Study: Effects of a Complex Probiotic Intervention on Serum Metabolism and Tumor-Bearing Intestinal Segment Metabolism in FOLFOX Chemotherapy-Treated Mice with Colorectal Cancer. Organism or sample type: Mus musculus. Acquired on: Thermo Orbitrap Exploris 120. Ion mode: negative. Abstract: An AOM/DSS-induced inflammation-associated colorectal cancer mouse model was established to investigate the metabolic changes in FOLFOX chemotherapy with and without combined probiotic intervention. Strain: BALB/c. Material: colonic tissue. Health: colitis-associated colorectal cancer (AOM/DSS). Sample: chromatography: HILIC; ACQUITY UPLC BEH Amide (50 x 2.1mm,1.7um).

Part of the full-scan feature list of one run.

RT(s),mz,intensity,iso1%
151,195.044,3.3e5,-
151,261.054,3.1e5,-
151,267.025,3.1e5,-
151,306.998,2.9e5,-
151,280.114,2.7e5,-
151,352.098,2.6e5,-
151,379.066,2.6e5,-
151,359.148,2.6e5,-
151,306.071,2.5e5,-
151,360.048,2.5e5,-
151,243.097,2.3e5,-
151,167.020,2.2e5,-
151,213.051,2.2e5,-
151,85.029,2.1e5,-
151,291.094,2.0e5,-
151,346.190,2.0e5,-
151,417.098,1.8e5,-
151,432.090,1.8e5,-
151,302.155,1.7e5,-
151,145.014,1.7e5,-
151,256.019,1.7e5,-
151,393.240,1.6e5,-
151,256.093,1.6e5,-
151,371.050,1.6e5,-
151,180.077,1.6e5,-
151,485.091,1.6e5,-
151,158.048,1.5e5,-
151,175.097,1.4e5,-
151,473.116,1.4e5,-
151,491.090,1.4e5,-
151,325.062,1.3e5,-
151,459.056,1.3e5,-
152,372.105,1.3e6,-
152,237.972,1.1e6,-
152,328.979,7.8e5,-
152,228.063,5.7e5,-
152,318.112,5.4e5,-
152,234.998,4.7e5,-
152,285.084,4.6e5,-
152,150.022,4.1e5,-
152,266.041,4.0e5,-
152,374.084,3.5e5,-
152,158.082,3.4e5,-
152,381.107,3.2e5,-
152,308.054,3.2e5,-
152,215.108,3.1e5,-
152,227.128,2.5e5,-
152,234.986,2.3e5,-
152,301.058,2.3e5,-
152,250.972,2.0e5,-
152,294.039,1.9e5,-
152,288.059,1.6e5,-
152,231.082,1.5e5,-
152,124.983,1.4e5,-
152,322.076,1.6e6,-
152,219.080,4.8e5,-
152,205.064,4.2e5,-
152,321.080,3.9e5,-
152,318.027,3.7e5,-
152,385.071,2.5e5,-
152,275.117,2.4e5,-
152,397.100,1.8e5,-
152,424.217,1.7e5,-
152,364.122,1.6e5,-
153,437.212,1.6e6,-
153,284.081,9.9e5,-
153,256.058,9.2e5,-
153,303.080,4.7e5,-
153,300.105,4.4e5,-
153,244.099,2.5e5,-
153,410.129,2.4e5,-
153,370.077,2.1e5,-
153,361.222,2.0e5,-
154,439.192,5.6e5,-
154,299.185,3.6e5,-
154,203.999,3.2e5,-
154,392.118,2.5e5,-
154,481.202,1.4e5,-
154,278.114,1.3e6,13
154,284.267,5.6e5,-
154,338.117,4.1e5,-
154,285.093,3.5e5,-
154,398.165,1.5e5,-
154,346.161,1.5e5,-
155,144.030,8.5e5,6
155,385.160,8.4e5,-
155,103.003,7.3e5,-
155,275.033,5.0e5,-
155,102.056,1.6e5,-
155,247.165,1.6e5,-
156,344.134,9.2e5,-
156,363.191,5.3e5,-
156,133.050,4.9e5,-
156,235.075,4.5e5,-
156,335.142,3.1e5,-
156,427.171,2.5e5,-
156,342.118,2.1e5,-
156,231.098,1.4e5,-
156,155.020,1.2e6,-
156,253.216,1.1e6,-
156,244.082,1.1e6,12
156,351.176,1.0e6,-
156,208.118,7.4e5,-
156,327.191,5.2e5,-
156,330.166,3.8e5,-
156,296.226,2.7e5,-
156,548.374,2.5e5,-
156,198.089,1.6e5,-
156,374.167,1.4e5,-
157,364.280,1.9e6,-
157,87.020,1.8e6,-
157,189.066,1.4e6,9
157,296.181,1.4e6,-
157,227.139,1.3e6,13
157,262.092,8.6e5,12
157,119.034,8.2e5,-
157,154.036,8.0e5,-
157,225.108,6.5e5,-
157,99.008,5.6e5,-
157,393.186,5.3e5,-
157,129.019,4.9e5,-
157,209.066,4.7e5,-
157,188.082,4.0e5,-
157,398.264,3.8e5,-
157,308.134,3.7e5,-
157,283.163,3.5e5,-
157,190.035,3.4e5,-
157,215.064,2.2e5,-
157,277.216,2.1e5,-
157,226.074,2.1e5,-
157,131.084,1.9e5,-
157,221.066,1.8e5,-
157,322.113,1.7e5,-
157,159.029,1.7e5,-
157,321.129,1.7e5,-
157,166.062,1.6e5,-
157,340.160,1.6e5,-
157,304.150,1.5e5,-
157,213.093,1.4e5,-
157,258.145,1.4e5,-
158,288.075,9.1e5,-
158,278.087,9.0e5,10
158,74.024,5.8e5,-
158,323.117,4.0e5,-
158,260.077,3.4e5,-
158,304.095,3.0e5,-
158,138.042,2.1e5,-
158,299.136,2.0e5,-
158,359.149,1.7e5,-
158,419.174,1.7e5,-
158,176.056,1.4e5,-
158,181.047,1.6e6,6
158,272.098,1.3e6,15
158,139.026,5.9e5,-
158,126.019,5.4e5,-
158,272.124,2.5e5,-
158,348.126,1.7e5,-
158,236.077,1.6e5,-
158,332.243,1.4e5,-
159,228.083,8.8e5,-
159,354.101,2.3e5,25
159,142.050,2.0e5,-
159,663.290,1.4e5,-
160,301.129,3.8e5,-
160,191.045,2.0e5,-
160,292.129,1.9e5,-
160,386.157,1.5e5,-
160,187.108,1.1e6,-
160,283.077,1.1e6,7
160,143.991,4.6e5,-
161,156.990,1.8e6,5
161,219.977,8.2e5,5
161,283.028,6.3e5,19
161,299.005,5.8e5,-
161,299.072,4.4e5,-
161,130.050,4.4e5,-
161,174.992,2.5e5,-
161,399.130,2.2e5,-
161,381.006,2.1e5,-
161,234.975,2.0e5,-
161,365.030,1.7e5,-
161,301.980,1.7e5,-
161,245.096,1.5e5,-
161,487.235,1.4e5,-
162,371.135,1.9e6,16
162,370.139,4.6e5,-
162,218.006,4.4e5,-
162,203.999,3.9e5,-
162,263.061,2.2e5,-
162,222.951,1.8e5,-
162,203.029,1.7e5,-
162,223.019,1.6e5,-
162,241.092,1.3e5,-
162,330.122,1.4e6,12
162,272.061,8.3e5,-
162,217.047,7.1e5,-
162,244.043,5.0e5,-
162,148.039,2.8e5,-
162,259.069,2.5e5,-
162,219.044,2.2e5,-
162,162.939,2.2e5,-
162,298.069,1.9e5,-
162,311.163,1.7e5,-
162,116.928,1.6e5,-
162,661.274,1.6e5,-
162,417.150,1.5e5,33
163,306.032,1.6e6,9
163,230.046,1.5e6,8
163,236.004,9.8e5,6
163,149.046,9.5e5,-
163,150.039,7.6e5,-
163,233.021,7.2e5,-
163,368.123,5.7e5,-
163,372.057,5.7e5,24
163,388.033,5.5e5,17
163,246.020,5.2e5,-
163,379.084,4.9e5,-
163,402.087,4.8e5,-
163,226.996,4.4e5,-
163,253.030,3.8e5,-
163,293.029,3.6e5,16
163,319.076,3.2e5,-
163,309.006,2.9e5,-
163,314.063,2.5e5,-
163,395.062,2.4e5,-
163,88.004,2.2e5,-
163,477.063,2.2e5,-
163,461.086,1.9e5,-
163,404.008,1.8e5,-
163,391.008,1.8e5,-
163,312.049,1.8e5,-
163,335.051,1.8e5,-
163,375.031,1.7e5,-
163,278.114,1.7e5,-
163,360.070,1.6e5,-
163,261.108,1.6e5,-
163,100.040,1.6e5,-
163,284.061,1.5e5,-
163,454.060,1.4e5,-
163,228.993,1.4e5,-
163,276.065,1.4e5,-
164,215.032,1.8e6,7
164,367.104,1.6e6,15
164,239.076,7.3e5,10
164,161.045,7.0e5,-
164,71.014,6.1e5,-
164,113.024,6.1e5,-
164,211.001,4.6e5,-
164,366.107,4.4e5,-
164,244.129,3.9e5,-
164,143.034,3.3e5,-
164,131.034,2.4e5,-
164,470.035,2.0e5,-
164,448.043,2.0e5,-
164,229.082,1.4e5,-
164,173.093,1.9e6,-
164,258.145,1.5e6,11
164,309.111,3.8e5,-
164,267.098,3.6e5,-
165,359.013,4.4e5,-
165,235.973,2.6e5,-
165,343.036,2.4e5,-
165,374.991,1.8e5,-
165,286.002,1.4e5,-
165,220.995,1.4e5,-
166,203.103,1.2e6,8
166,302.072,1.1e6,-
166,308.055,3.7e5,-
166,167.020,2.5e5,-
166,347.185,1.5e5,-
167,208.984,1.5e6,-
167,535.170,6.0e5,-
167,464.106,4.1e5,-
167,331.263,3.4e5,-
167,221.983,2.4e5,-
167,268.015,2.4e5,-
167,137.035,2.0e5,-
167,213.124,1.8e5,-
167,371.050,1.7e5,-
167,403.101,6.8e5,19
167,433.069,5.0e5,14
167,387.106,3.3e5,-
167,316.033,2.8e5,-
167,914.041,2.2e5,-
167,398.079,1.4e5,-
168,306.085,6.2e5,-
168,1135.111,4.1e5,108
168,1010.095,4.0e5,-
168,326.995,2.7e5,-
168,1018.083,2.5e5,-
168,158.045,2.3e5,-
168,1144.596,1.8e5,-
168,886.580,1.7e5,-
168,199.072,1.7e5,-
168,822.576,1.6e5,-
168,823.574,1.5e5,-
168,1020.080,1.4e5,-
169,874.593,1.7e6,66
169,937.100,1.4e6,156
169,999.607,1.3e6,76
169,79.957,1.3e6,-
169,1062.114,1.1e6,168
169,1124.621,1.0e6,215
169,1186.628,9.5e5,-
169,812.086,9.2e5,79
169,125.006,9.2e5,-
169,374.035,7.3e5,-
169,338.011,6.3e5,-
169,1187.128,5.8e5,222
169,125.004,3.8e5,-
169,947.588,3.8e5,-
169,83.231,3.1e5,-
169,97.122,3.0e5,-
169,1143.096,2.6e5,-
169,1128.116,2.5e5,-
169,1010.596,2.3e5,175
169,503.041,2.2e5,-
169,628.057,2.2e5,-
169,111.013,1.6e5,-
169,211.039,1.4e5,-
169,843.086,1.4e5,56
169,948.587,4.1e5,47
169,1072.603,3.6e5,83
169,955.575,2.7e5,90
169,948.090,2.1e5,92
169,1080.590,2.1e5,69
169,309.279,1.9e5,-
169,1012.091,1.7e5,-
169,227.128,1.4e5,-
170,181.028,7.5e5,-
170,205.064,7.2e5,-
170,1021.084,5.7e5,-
170,885.082,4.2e5,56
170,1135.611,2.5e5,175
170,893.069,2.0e5,-
170,1018.583,1.6e5,88
170,887.079,1.6e5,-
170,166.029,1.5e5,-
171,304.069,1.4e6,10
171,771.057,1.0e6,22
171,305.248,8.0e5,25
171,896.071,7.8e5,-
171,787.030,5.8e5,-
171,912.045,4.5e5,-
171,244.129,3.6e5,-
171,293.067,3.5e5,-
171,898.067,2.9e5,31
171,187.002,2.3e5,-
171,789.029,2.2e5,-
171,647.038,2.1e5,-
171,278.980,2.1e5,-
171,329.248,1.8e5,29
171,1092.574,1.5e5,-
171,415.305,1.3e5,-
171,521.033,1.4e6,10
171,364.090,9.9e5,14
171,646.045,9.2e5,-
171,537.004,8.9e5,13
171,662.016,6.7e5,19
171,366.107,5.3e5,-
171,427.125,3.9e5,-
171,322.113,3.2e5,-
171,648.036,2.5e5,-
171,307.263,2.2e5,-
171,447.127,2.2e5,-
171,143.034,2.1e5,-
171,934.023,2.0e5,-
171,918.049,1.8e5,-
172,396.004,1.8e6,21
172,331.011,1.0e6,-
172,411.981,9.8e5,9
172,308.098,8.0e5,-
172,346.989,7.8e5,8
172,558.979,4.8e5,18
172,215.032,3.6e5,-
172,809.009,3.5e5,-
172,543.001,3.3e5,39
172,683.995,3.2e5,-
172,793.036,2.8e5,-
172,385.222,2.6e5,-
172,493.983,2.5e5,-
172,320.061,2.4e5,-
172,668.023,2.2e5,-
172,227.960,2.1e5,-
172,574.955,2.1e5,-
172,618.144,1.6e5,-
172,472.236,1.5e5,-
172,830.987,1.4e5,-
173,327.232,1.0e6,23
173,258.082,6.8e5,19
173,209.948,5.0e5,-
173,417.999,4.2e5,-
173,274.060,4.1e5,-
173,433.973,3.7e5,-
173,323.077,3.3e5,-
173,198.074,3.2e5,-
173,123.902,3.2e5,-
173,478.008,2.8e5,-
173,392.160,1.8e5,-
173,705.974,1.7e5,-
